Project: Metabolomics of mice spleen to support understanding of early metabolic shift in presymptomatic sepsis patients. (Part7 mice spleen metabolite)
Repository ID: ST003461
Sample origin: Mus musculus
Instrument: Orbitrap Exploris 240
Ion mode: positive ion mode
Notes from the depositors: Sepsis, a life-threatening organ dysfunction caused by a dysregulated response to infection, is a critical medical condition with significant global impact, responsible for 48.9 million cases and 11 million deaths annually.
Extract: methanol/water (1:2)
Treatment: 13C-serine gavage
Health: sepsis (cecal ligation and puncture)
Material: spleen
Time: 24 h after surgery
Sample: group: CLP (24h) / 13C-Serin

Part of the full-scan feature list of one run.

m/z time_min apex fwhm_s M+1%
358.198 6.19 1.3e6 3 -
648.026 6.19 1.3e6 3 115
392.714 6.19 1.3e6 3 -
414.214 6.19 9.6e5 3 27
117.055 6.19 8.2e5 4 -
393.248 6.19 7.7e5 3 -
174.058 6.19 7.7e5 3 -
356.692 6.19 7.0e5 3 -
906.495 6.19 6.7e5 3 116
150.058 6.19 5.8e5 3 -
451.216 6.19 5.8e5 4 -
346.179 6.19 4.5e5 3 -
778.768 6.19 3.7e5 3 -
209.138 6.19 3.3e5 4 -
326.207 6.19 3.1e5 5 -
259.105 6.20 2.5e6 3 -
473.240 6.20 1.8e6 3 -
649.346 6.20 1.3e6 3 122
374.721 6.20 1.0e6 3 40
249.123 6.20 9.6e5 3 -
525.232 6.20 8.4e5 4 -
185.128 6.20 7.9e5 3 -
191.118 6.20 7.5e5 3 -
120.081 6.20 7.5e5 3 -
529.287 6.20 7.2e5 3 -
260.160 6.20 6.5e5 3 -
496.289 6.20 4.9e5 3 -
282.142 6.20 4.4e5 5 -
444.318 6.20 4.4e5 4 -
430.302 6.20 4.3e5 3 -
495.281 6.20 4.2e5 3 -
497.296 6.20 4.2e5 3 -
74.060 6.20 4.1e5 4 -
465.273 6.20 3.8e5 5 -
550.305 6.20 3.6e5 3 -
296.158 6.21 2.1e6 3 -
401.203 6.21 1.7e6 3 18
243.134 6.21 1.6e6 3 -
402.234 6.21 1.6e6 3 -
431.706 6.21 1.6e6 3 40
316.127 6.21 1.4e6 3 -
261.144 6.21 1.3e6 3 -
450.234 6.21 1.3e6 3 -
424.217 6.21 9.0e5 3 -
510.293 6.21 8.6e5 3 -
572.311 6.21 7.4e5 3 -
168.099 6.21 7.0e5 3 -
472.217 6.21 6.5e5 3 -
427.256 6.21 4.4e5 3 -
432.224 6.21 3.8e5 3 -
265.122 6.22 3.3e6 3 -
379.877 6.22 2.5e6 3 56
800.931 6.22 1.7e6 3 94
599.390 6.22 1.7e6 3 -
752.454 6.22 1.4e6 3 80
472.324 6.22 9.5e5 4 -
580.303 6.22 9.3e5 2 -
143.082 6.22 6.9e5 3 -
603.782 6.22 6.6e5 3 -
387.297 6.22 6.2e5 3 -
318.166 6.22 5.6e5 3 -
596.272 6.22 4.8e5 3 -
300.700 6.22 4.6e5 3 -
705.324 6.22 4.3e5 3 -
534.290 6.23 1.6e6 3 90
304.187 6.23 1.5e6 4 -
308.197 6.23 1.1e6 3 -
326.169 6.23 6.7e5 5 -
389.239 6.23 6.6e5 3 -
669.303 6.23 5.5e5 3 84
215.139 6.23 4.9e5 5 -
685.425 6.23 4.4e5 3 -
332.182 6.23 4.4e5 3 -
456.268 6.23 4.1e5 3 -
763.415 6.24 1.8e6 3 74
572.813 6.24 1.2e6 3 34
507.724 6.24 1.1e6 3 62
572.562 6.24 9.5e5 3 -
792.404 6.24 8.6e5 3 56
555.387 6.24 8.5e5 3 -
554.324 6.24 8.4e5 3 -
340.151 6.24 8.4e5 3 -
398.239 6.24 6.0e5 3 -
147.076 6.24 3.7e5 3 -
553.823 6.25 2.6e6 3 -
500.356 6.25 2.4e6 3 24
553.572 6.25 2.4e6 3 72
485.772 6.25 1.7e6 3 48
314.208 6.25 1.6e6 3 -
332.218 6.25 1.1e6 3 -
625.788 6.25 1.1e6 3 90
278.197 6.25 8.5e5 3 -
641.756 6.25 7.0e5 3 -
250.681 6.25 6.9e5 3 -
463.724 6.25 6.1e5 3 63
68.311 6.25 5.9e5 3 -
607.078 6.25 5.7e5 3 -
650.362 6.25 5.4e5 3 100
528.812 6.25 4.8e5 3 -
354.200 6.25 4.7e5 3 -
745.757 6.25 3.7e5 3 -
261.127 6.26 2.2e6 3 -
484.759 6.26 1.9e6 3 51
343.198 6.26 1.3e6 4 -
494.797 6.26 1.2e6 3 63
185.128 6.26 1.1e6 3 -
391.197 6.26 9.6e5 3 -
239.137 6.26 8.8e5 3 -
525.555 6.26 7.1e5 3 -
707.733 6.26 6.6e5 3 -
541.803 6.26 6.5e5 3 -
807.940 6.26 6.1e5 3 79
525.304 6.26 5.3e5 3 -
371.229 6.26 4.9e5 3 -
606.827 6.26 4.3e5 3 -
365.180 6.26 4.1e5 4 -
725.914 6.26 3.9e5 3 -
416.756 6.26 3.8e5 3 -
562.291 6.26 3.6e5 5 -
417.862 6.26 3.0e5 3 -
604.831 6.27 3.1e6 3 68
762.092 6.27 2.7e6 3 113
408.686 6.27 1.9e6 3 53
761.439 6.27 1.7e6 3 127
297.144 6.27 1.3e6 3 -
470.782 6.27 1.2e6 3 -
538.962 6.27 1.2e6 3 82
704.742 6.27 8.8e5 3 105
729.081 6.27 8.5e5 3 143
447.229 6.27 7.6e5 3 -
593.336 6.27 6.9e5 4 71
523.293 6.27 6.8e5 3 -
527.282 6.27 6.8e5 5 35
460.313 6.27 6.4e5 3 -
804.442 6.27 5.9e5 3 -
797.084 6.27 5.0e5 3 -
754.097 6.27 3.3e5 3 -
757.419 6.28 3.1e6 3 145
643.301 6.28 2.4e6 3 78
555.314 6.28 2.2e6 3 47
246.170 6.28 2.0e6 3 -
498.293 6.28 1.2e6 3 -
520.251 6.28 9.4e5 3 73
779.874 6.28 8.6e5 3 -
659.269 6.28 8.5e5 3 67
397.244 6.28 8.5e5 5 -
423.260 6.28 7.4e5 4 -
572.321 6.28 7.2e5 3 -
632.081 6.28 5.9e5 3 88
842.437 6.28 5.1e5 3 133
401.240 6.28 5.1e5 3 -
465.234 6.28 5.0e5 11 -
574.317 6.28 4.6e5 4 -
515.355 6.28 3.3e5 4 -
70.257 6.29 1.4e6 3 -
507.912 6.29 1.3e6 3 74
548.634 6.29 1.3e6 3 96
744.355 6.29 9.8e5 3 94
607.307 6.29 9.8e5 3 36
315.132 6.29 9.3e5 3 -
496.573 6.29 9.2e5 3 59
463.775 6.29 8.1e5 3 -
518.558 6.29 8.1e5 3 -
561.320 6.29 7.8e5 3 -
788.325 6.29 4.7e5 3 -
822.448 6.29 4.4e5 3 78
764.750 6.29 4.0e5 4 -
72.081 6.31 3.3e6 3 -
761.365 6.31 2.5e6 3 100
527.355 6.31 1.4e6 3 86
777.333 6.31 1.4e6 3 85
403.713 6.31 7.7e5 3 -
83.431 6.31 7.7e5 3 -
358.208 6.31 6.7e5 3 -
430.303 6.31 5.8e5 4 -
415.255 6.31 5.5e5 2 -
786.765 6.31 4.7e5 3 97
459.235 6.31 4.1e5 3 -
213.160 6.32 2.8e6 3 -
532.371 6.32 2.5e6 3 29
324.190 6.32 1.5e6 3 -
658.690 6.32 1.2e6 3 126
538.324 6.32 1.2e6 3 -
743.791 6.32 1.1e6 3 -
269.126 6.32 8.8e5 3 -
441.788 6.32 8.0e5 3 56
346.713 6.32 7.6e5 3 -
744.123 6.32 7.1e5 3 -
428.203 6.32 5.2e5 3 -
566.329 6.32 5.0e5 3 -
219.113 6.32 4.9e5 3 -
601.391 6.32 4.5e5 3 -
563.261 6.32 4.1e5 7 -
359.229 6.32 4.0e5 5 -
535.824 6.32 3.5e5 3 -
617.860 6.32 3.3e5 3 -
423.222 6.32 3.0e5 5 -
700.839 6.33 3.3e6 3 84
467.562 6.33 2.8e6 3 105
381.729 6.33 2.5e6 3 46
